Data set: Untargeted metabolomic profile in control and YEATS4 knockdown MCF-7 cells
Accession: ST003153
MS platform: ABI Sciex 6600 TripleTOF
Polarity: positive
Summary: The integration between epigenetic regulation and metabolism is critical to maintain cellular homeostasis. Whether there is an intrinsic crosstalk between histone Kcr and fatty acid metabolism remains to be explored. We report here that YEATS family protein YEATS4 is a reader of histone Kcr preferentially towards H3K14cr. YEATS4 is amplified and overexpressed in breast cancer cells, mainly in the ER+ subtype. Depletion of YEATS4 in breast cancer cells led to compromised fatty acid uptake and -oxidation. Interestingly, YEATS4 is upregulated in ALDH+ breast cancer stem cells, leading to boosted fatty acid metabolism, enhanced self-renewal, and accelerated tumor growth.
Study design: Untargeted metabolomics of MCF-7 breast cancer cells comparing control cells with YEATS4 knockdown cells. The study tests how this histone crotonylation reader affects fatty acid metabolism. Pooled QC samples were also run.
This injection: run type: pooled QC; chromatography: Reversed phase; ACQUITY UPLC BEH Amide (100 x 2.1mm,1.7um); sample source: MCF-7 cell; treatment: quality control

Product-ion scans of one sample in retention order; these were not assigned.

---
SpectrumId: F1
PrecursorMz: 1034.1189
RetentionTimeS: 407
data:
  204.093: 6
  427.013: 28
  608.124: 5
  630.094: 38
  809.060: 18
  831.029: 100
  1012.148: 3
  1034.125: 6

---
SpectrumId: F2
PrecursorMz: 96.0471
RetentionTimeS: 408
data:
  40.921: 3
  41.039: 74
  42.036: 32
  44.016: 9
  47.946: 3
  50.018: 9
  51.025: 18
  52.022: 6
  53.002: 6
  54.012: 3
  60.997: 3
  66.042: 3
  67.040: 9
  68.050: 59
  69.036: 43
  74.919: 3
  78.034: 27
  96.046: 100

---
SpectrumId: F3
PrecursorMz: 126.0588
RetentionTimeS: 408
data:
  41.041: 15
  42.037: 6
  43.019: 15
  44.013: 6
  53.039: 28
  55.057: 9
  56.051: 17
  58.030: 6
  68.050: 32
  69.056: 9
  70.072: 9
  80.053: 34
  81.033: 9
  82.055: 6
  84.050: 12
  84.997: 9
  96.046: 100
  97.060: 9

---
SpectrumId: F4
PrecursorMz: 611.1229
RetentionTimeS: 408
data:
  126.057: 10
  138.058: 28
  139.064: 14
  140.064: 7
  144.069: 12
  145.072: 8
  168.071: 16
  169.074: 17
  186.082: 44
  187.088: 29
  188.086: 22
  189.092: 11
  204.095: 100
  205.094: 88
  206.097: 43
  207.101: 26
  355.085: 7
  356.095: 12

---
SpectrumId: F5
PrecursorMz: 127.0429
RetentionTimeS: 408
data:
  41.042: 29
  41.967: 33
  43.020: 33
  48.898: 29
  53.038: 67
  54.068: 29
  55.020: 33
  58.963: 29
  60.058: 29
  63.050: 29
  65.925: 29
  68.052: 33
  69.038: 33
  70.975: 29
  73.887: 29
  74.937: 67
  79.112: 29
  81.037: 100

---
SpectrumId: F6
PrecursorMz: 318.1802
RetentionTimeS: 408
data:
  70.065: 33
  84.081: 67
  85.062: 33
  102.061: 67
  128.063: 33
  129.110: 33
  130.090: 100
  144.072: 67
  147.116: 67
  194.040: 29
  195.971: 29
  198.165: 29
  225.055: 33
  239.995: 67
  252.098: 33
  258.152: 33
  272.917: 33
  286.059: 33

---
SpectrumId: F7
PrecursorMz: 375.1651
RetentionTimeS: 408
data:
  42.911: 12
  70.066: 100
  76.098: 12
  83.085: 12
  84.066: 12
  110.040: 23
  116.073: 23
  125.027: 12
  127.090: 12
  129.107: 23
  130.094: 12
  132.058: 12
  136.936: 12
  145.062: 12
  155.086: 23
  158.090: 12
  173.055: 12
  185.227: 12

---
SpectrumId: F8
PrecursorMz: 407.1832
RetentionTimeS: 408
data:
  60.046: 11
  80.052: 2
  84.046: 21
  96.047: 8
  97.032: 4
  98.063: 10
  108.044: 3
  109.032: 2
  126.059: 100
  127.042: 4
  138.060: 80
  144.070: 51
  168.071: 26
  186.083: 52
  204.092: 38

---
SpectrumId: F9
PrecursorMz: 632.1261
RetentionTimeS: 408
data:
  126.057: 4
  138.058: 10
  144.070: 6
  168.069: 8
  186.083: 40
  204.092: 100
  427.007: 5
  428.012: 5
  429.016: 12

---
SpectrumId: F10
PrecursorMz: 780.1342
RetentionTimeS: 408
data:
  126.059: 3
  138.058: 7
  168.074: 3
  186.080: 9
  204.094: 100
  376.110: 15
  405.031: 4
  413.850: 3
  427.004: 3
  429.013: 4
  486.254: 3
  608.117: 4
  646.050: 4
  744.320: 3

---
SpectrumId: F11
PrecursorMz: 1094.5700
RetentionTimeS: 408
data:
  204.092: 7
  241.954: 2
  249.144: 2
  282.085: 2
  282.791: 2
  290.744: 2
  291.816: 2
  301.027: 2
  349.283: 4
  352.159: 4
  376.320: 2
  393.348: 2
  394.386: 2
  409.305: 2
  498.585: 4
  638.262: 4
  975.483: 4
  1094.575: 100

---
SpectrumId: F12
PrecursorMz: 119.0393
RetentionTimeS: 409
data:
  41.013: 29
  43.025: 29
  43.962: 29
  45.025: 29
  47.899: 29
  50.033: 29
  56.061: 29
  57.951: 29
  58.069: 100
  58.889: 29
  59.071: 100
  60.913: 29
  62.933: 33
  65.021: 67
  65.916: 29
  92.027: 33
  98.991: 33
  119.040: 67
